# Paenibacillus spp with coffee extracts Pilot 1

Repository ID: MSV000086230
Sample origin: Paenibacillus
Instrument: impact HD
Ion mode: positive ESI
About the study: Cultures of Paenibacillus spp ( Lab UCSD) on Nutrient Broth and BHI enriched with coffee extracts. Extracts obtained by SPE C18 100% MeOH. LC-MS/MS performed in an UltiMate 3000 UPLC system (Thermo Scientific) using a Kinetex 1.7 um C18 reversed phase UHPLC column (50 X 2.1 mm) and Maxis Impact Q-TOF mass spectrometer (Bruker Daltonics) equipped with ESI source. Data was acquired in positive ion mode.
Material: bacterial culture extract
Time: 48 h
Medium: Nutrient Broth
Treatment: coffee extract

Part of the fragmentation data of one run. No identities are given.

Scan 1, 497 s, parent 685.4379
strong (>30%): 685.4373

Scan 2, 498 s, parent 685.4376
strong (>30%): 685.4376

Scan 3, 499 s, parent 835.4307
strong (>30%): 685.4375 686.4409
medium (5-30%): 687.4438
weak (<5%): 173.0574 688.4415 175.0135 176.0453 104.9642 703.4504 815.5538 176.9937 790.0435 789.7968

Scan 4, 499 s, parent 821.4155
strong (>30%): 685.4370 686.4393
medium (5-30%): 158.1314 687.4459
weak (<5%): 782.7883 803.5546 803.2242 802.8887 782.2883 782.5392 818.8112 818.5692 818.2328 778.7903

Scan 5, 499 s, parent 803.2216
strong (>30%): 803.2235
medium (5-30%): 782.5394 767.7791 768.0303 782.2892 782.7902 768.2823 767.5236 685.4401 783.0404 768.5276 438.2826 801.2991 800.8057

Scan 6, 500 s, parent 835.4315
strong (>30%): 685.4387 686.4421
medium (5-30%): 687.4439
weak (<5%): 688.4488 815.5617 815.3160 173.0567 176.9915 172.9586 767.7714 104.9637 176.0466 726.4675 703.4472

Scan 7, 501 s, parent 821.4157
strong (>30%): 685.4375 686.4415
medium (5-30%): 687.4431 158.1311
weak (<5%): 803.2262 803.5511 782.2899 802.8848 688.4479 817.8940 782.0419 804.5483 803.8945 818.8220

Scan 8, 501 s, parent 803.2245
strong (>30%): 803.2237
medium (5-30%): 782.5385 768.0323 782.2946 767.7866 783.0435 767.5250 782.7930 685.4423 768.5286 768.2776 783.5339 782.0406 800.7984

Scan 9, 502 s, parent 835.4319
strong (>30%): 685.4382 686.4412
medium (5-30%): 687.4446
weak (<5%): 173.0572 688.4479 175.0140 703.4481 176.0470 172.9594 815.8120

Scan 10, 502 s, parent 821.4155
strong (>30%): 685.4384 686.4407
medium (5-30%): 687.4456 158.1315
weak (<5%): 803.2196 818.5621 782.2875 802.8890 803.5551 803.8890 782.5361 818.2286 688.4521 779.0363

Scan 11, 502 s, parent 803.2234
strong (>30%): 803.2227
medium (5-30%): 768.0306 767.7781 782.2922 782.5480 782.7887 767.5267 768.2844 685.4397
weak (<5%): 783.0433 789.7943 801.0488 800.5555 753.0077

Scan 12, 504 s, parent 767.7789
strong (>30%): 685.4366 686.4404 767.7789
medium (5-30%): 102.0991 687.4428 753.2664 753.5245 753.0201
weak (<5%): 753.7692 754.0181 103.1004 583.3943 467.3036 380.2377

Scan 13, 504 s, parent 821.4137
strong (>30%): 685.4363 686.4410
medium (5-30%): 687.4440 158.1326
weak (<5%): 803.2268 802.8903 803.5580 818.5674 782.5334 703.4427 782.0410 782.2934 688.4460 817.9057

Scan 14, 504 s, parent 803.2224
strong (>30%): 803.2217
medium (5-30%): 782.5387 768.2778 767.5287 767.7797 768.0327 783.0385 782.7869 782.2899 685.4353
weak (<5%): 801.3053 137.0828 768.5316 686.4454

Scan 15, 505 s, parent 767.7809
strong (>30%): 685.4358 767.7784 686.4407
medium (5-30%): 102.0991 687.4438 753.5200 753.2679 753.0153
weak (<5%): 753.7669 764.5309 754.0174 101.0428 583.3907 380.2386

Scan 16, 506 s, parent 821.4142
strong (>30%): 685.4368 686.4401
medium (5-30%): 687.4437 158.1322 803.2220
weak (<5%): 802.8890 782.2866 688.4492 818.5594 817.8960 818.8082 782.5402 782.0422 803.5581

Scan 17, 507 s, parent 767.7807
strong (>30%): 685.4385 767.7800 686.4426
medium (5-30%): 102.0990 753.5209 753.2685 687.4500 753.0148 753.7729
weak (<5%): 409.2622 554.3726 612.4135 467.3090 583.3904

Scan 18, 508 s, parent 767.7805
strong (>30%): 685.4379 767.7797 686.4412
medium (5-30%): 102.0992 753.2731 753.0163 687.4431 753.5220
weak (<5%): 753.7745 754.0168 409.2658 688.4532 583.3964 554.3698

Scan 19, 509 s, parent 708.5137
strong (>30%): 495.2646 551.3259 607.3877 663.4534 552.3316
medium (5-30%): 608.3954 496.2648 664.4590 439.2005 440.2025 665.4752 609.3943 497.2751 553.3351

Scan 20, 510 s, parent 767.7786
strong (>30%): 767.7776 685.4368
medium (5-30%): 686.4407 102.0986 753.5187 753.2673 753.7701 687.4474 753.0151
weak (<5%): 764.5175 754.0256 409.2606 438.2827 757.5170

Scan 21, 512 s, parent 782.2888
strong (>30%): 782.2865 767.7778 779.0333 768.0273 778.7833 768.2784 767.5270 779.2847 778.5350
medium (5-30%): 779.5377 768.5272 779.7883 116.1172 768.7736

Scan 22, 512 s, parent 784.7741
strong (>30%): 782.2867 782.5380 782.0357 782.7883 767.7769 768.0273 783.0411
medium (5-30%): 768.2789 767.5247 768.5297 768.7850 753.5178 753.2707
weak (<5%): 753.7633

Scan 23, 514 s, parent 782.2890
strong (>30%): 782.2892 779.0376 778.7863 768.0308 767.7786 779.2863 767.5260
medium (5-30%): 768.2787 779.5372 778.5372 768.5319 779.7907 768.7737 116.1154

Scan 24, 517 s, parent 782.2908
strong (>30%): 782.2909 779.0369 778.7856 768.0289 767.7798 779.2875 767.5262 768.2798
medium (5-30%): 778.5353 768.5286 779.5391 779.7859 116.1169 768.7828

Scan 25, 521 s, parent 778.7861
strong (>30%): 778.7856 767.7778 767.5276
medium (5-30%): 768.0296 116.1167 559.5189 583.3900 641.9285 438.2866 768.2949 409.2622 554.3693 670.4491 532.0149

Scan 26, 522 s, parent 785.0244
strong (>30%): 782.2881 782.5378 782.7889 782.0390 767.7763 768.0267 768.2792 783.0385 767.5270
medium (5-30%): 783.2865 768.5291 768.7780 781.7856 753.5145

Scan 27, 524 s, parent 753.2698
strong (>30%): 753.2673 685.4387 686.4397
medium (5-30%): 88.0813 751.4974 687.4493 454.9599 750.4969
weak (<5%): 438.2796 447.2851 512.6691 612.4108 473.9862 240.9496

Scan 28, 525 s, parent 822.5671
strong (>30%): 822.5717 685.4358
medium (5-30%): 686.4405 782.2941 782.5428 803.2239 767.7834 782.0377 802.8868 158.1327 803.5583 768.0275 782.7939 779.0346

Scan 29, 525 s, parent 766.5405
strong (>30%): 685.4398 753.2679 102.0998 753.5167 753.7696 686.4415 554.3680 753.0282 525.3480
medium (5-30%): 641.4353 493.3175 415.9315 496.3294 438.2815

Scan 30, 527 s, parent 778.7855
strong (>30%): 778.7842
medium (5-30%): 768.0292 767.7772 767.5273 776.9188 116.1165 493.3192 525.3439 768.2827 670.4561 583.3930 415.9329 473.9759 493.6528

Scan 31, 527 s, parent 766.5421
strong (>30%): 753.2714 685.4332 753.5171 753.7697 753.0183 102.0993 686.4471 473.9753 612.4122 474.3113 728.4992 764.5222 554.3676 754.0206

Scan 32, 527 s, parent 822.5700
strong (>30%): 822.5693 685.4387
medium (5-30%): 782.2889 782.5446 686.4417 767.7796 779.0367 782.0405 158.1324 818.8141 768.0295 803.2229 783.0427 802.8839

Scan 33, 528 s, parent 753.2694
strong (>30%): 685.4389 753.2675 686.4409
medium (5-30%): 88.0828 687.4427 750.7146 467.3062 435.2791 525.3463 750.5060 519.2659 496.3309 612.4142 641.9316

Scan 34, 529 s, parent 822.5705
strong (>30%): 822.5693 685.4357 782.2927 782.5425
medium (5-30%): 686.4463 778.7825 818.8129 767.7794 782.7943 768.0306 779.2879 804.3048 158.1326 803.2208

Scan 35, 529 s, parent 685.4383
strong (>30%): 685.4378

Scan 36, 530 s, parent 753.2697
strong (>30%): 753.2672 685.4365 686.4454
medium (5-30%): 88.0824 525.3472 687.4377 750.5010 493.3253 750.7502 570.7128
weak (<5%): 750.9992 583.3971 438.2850 240.9537

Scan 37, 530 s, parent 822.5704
strong (>30%): 822.5695 685.4374 782.2886
medium (5-30%): 782.5361 782.0360 686.4402 819.0665 767.7746 768.0341 779.2872 819.3169 778.7868 158.1313 782.7947

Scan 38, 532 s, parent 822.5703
strong (>30%): 822.5695 685.4366
medium (5-30%): 782.2939 782.5446 767.7830 686.4424 782.0394 778.7899 819.0608 804.3010 767.5340 819.5654 779.0391 819.3175

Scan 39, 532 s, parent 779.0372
strong (>30%): 779.0392 767.7775 768.0313 767.5314
medium (5-30%): 768.2851 641.4400 116.1166 525.3500 409.2653 454.9651 583.8880 775.7433 670.4587 776.9208

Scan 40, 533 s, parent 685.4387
strong (>30%): 685.4386

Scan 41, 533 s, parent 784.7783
strong (>30%): 782.5423 782.2911 782.7941 782.0402 767.7812 768.0326 783.0435 767.5294
medium (5-30%): 768.2815 768.5357 768.7869 781.7920
weak (<5%): 781.5328 753.2674

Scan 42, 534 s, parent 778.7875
strong (>30%): 778.7889 767.7802 767.5345
medium (5-30%): 768.0327 554.3704 116.1174 670.4529 641.4307 473.9789 775.9355 172.9576 583.4000 768.2795 496.3231

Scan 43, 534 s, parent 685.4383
strong (>30%): 685.4376

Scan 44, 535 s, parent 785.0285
strong (>30%): 782.2902 782.5413 782.0407 782.7922 767.7787 768.0308 767.5298 768.2805 783.0434
medium (5-30%): 783.2946 768.5322 781.7824 768.7822
weak (<5%): 781.5313

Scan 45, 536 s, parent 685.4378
strong (>30%): 685.4375

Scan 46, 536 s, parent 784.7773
strong (>30%): 782.2889 782.5436 782.7917 782.0399 768.0317 767.7783 768.2815 767.5303
medium (5-30%): 783.0391 768.5304 768.7856 781.7892 753.2636
weak (<5%): 781.5396

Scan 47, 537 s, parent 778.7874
strong (>30%): 778.7873 767.5267 767.7799
medium (5-30%): 768.0343 583.3907 409.2583 116.1158 776.9102 612.4207 454.9606 438.2856 775.5280 768.2906 775.0273

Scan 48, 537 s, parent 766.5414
strong (>30%): 753.2699 685.4371 753.5189 753.7690 686.4392 102.0992 409.2597 753.0246 612.4132 554.3674 454.9659
medium (5-30%): 496.3268 467.3061 699.4782

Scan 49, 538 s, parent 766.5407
strong (>30%): 685.4372 753.2672 686.4397 753.0150 753.5191 753.7700
medium (5-30%): 102.1005 754.0147 493.3255 473.9768 554.3701 467.3041 612.9122 554.8707

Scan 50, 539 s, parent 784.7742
strong (>30%): 782.2891 782.5389 782.7914 767.7786 782.0360 768.0276 768.2785 767.5278
medium (5-30%): 783.0406 768.5300 768.7800 781.7769 781.5347
weak (<5%): 782.7277

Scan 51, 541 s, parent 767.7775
strong (>30%): 767.7762
medium (5-30%): 685.4344 753.2675 753.5183
weak (<5%): 753.0200 686.4365 102.0989 753.7682 754.0168 583.3904 438.2831 525.3467 435.2766 380.2362

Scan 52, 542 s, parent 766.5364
strong (>30%): 685.4344 753.5209 686.4454 753.2706 753.7621 496.3264 435.2781 102.0992 415.9311
medium (5-30%): 493.3234 753.0194 467.3052 525.3473 409.2561

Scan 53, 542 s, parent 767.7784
strong (>30%): 767.7774
medium (5-30%): 753.5154 753.2681 685.4379
weak (<5%): 753.0190 753.7700 102.0996 525.3494 686.4349 467.2998 438.2783 409.2628 473.9706 435.2793

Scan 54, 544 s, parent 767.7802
strong (>30%): 767.7799
medium (5-30%): 753.5167 753.2671 685.4350
weak (<5%): 753.7690 753.0171 686.4405 102.0989 612.4146 496.3265 758.5237 525.3502 473.9712 670.9569

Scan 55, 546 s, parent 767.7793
strong (>30%): 767.7786
medium (5-30%): 753.5169 685.4370 753.2701
weak (<5%): 753.0200 753.7682 686.4341 102.0981 409.2576 583.3893 754.0190 438.2813 117.0640 554.3679

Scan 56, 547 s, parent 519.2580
strong (>30%): 519.2591
medium (5-30%): 123.0908 444.3769 517.4778
weak (<5%): 172.9580 90.9456 517.3630 148.9582 186.9763 446.3915 378.3256 107.9389 158.9438 176.0465

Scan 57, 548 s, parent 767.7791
strong (>30%): 767.7781
medium (5-30%): 685.4348 753.2703
weak (<5%): 102.0988 753.5176 753.0229 686.4427 753.7740 612.4127 474.3100 467.3056 670.4569 493.3211 496.3212

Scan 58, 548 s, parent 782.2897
strong (>30%): 782.2888 767.7770 768.0294 779.0333 768.2787 778.7861 767.5278
medium (5-30%): 779.2877 779.5327 778.5311 768.5292 779.7893 768.7791
weak (<5%): 779.7351

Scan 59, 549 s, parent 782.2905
strong (>30%): 782.2903 767.7797 768.0287 779.0359 768.2787 778.7865 767.5257
medium (5-30%): 779.2868 778.5302 779.5399 768.5308 779.7875 780.0345 779.7273

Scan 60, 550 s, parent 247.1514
strong (>30%): 124.0606 148.0631
medium (5-30%): 107.0321
weak (<5%): 165.0914 184.8694 125.0656
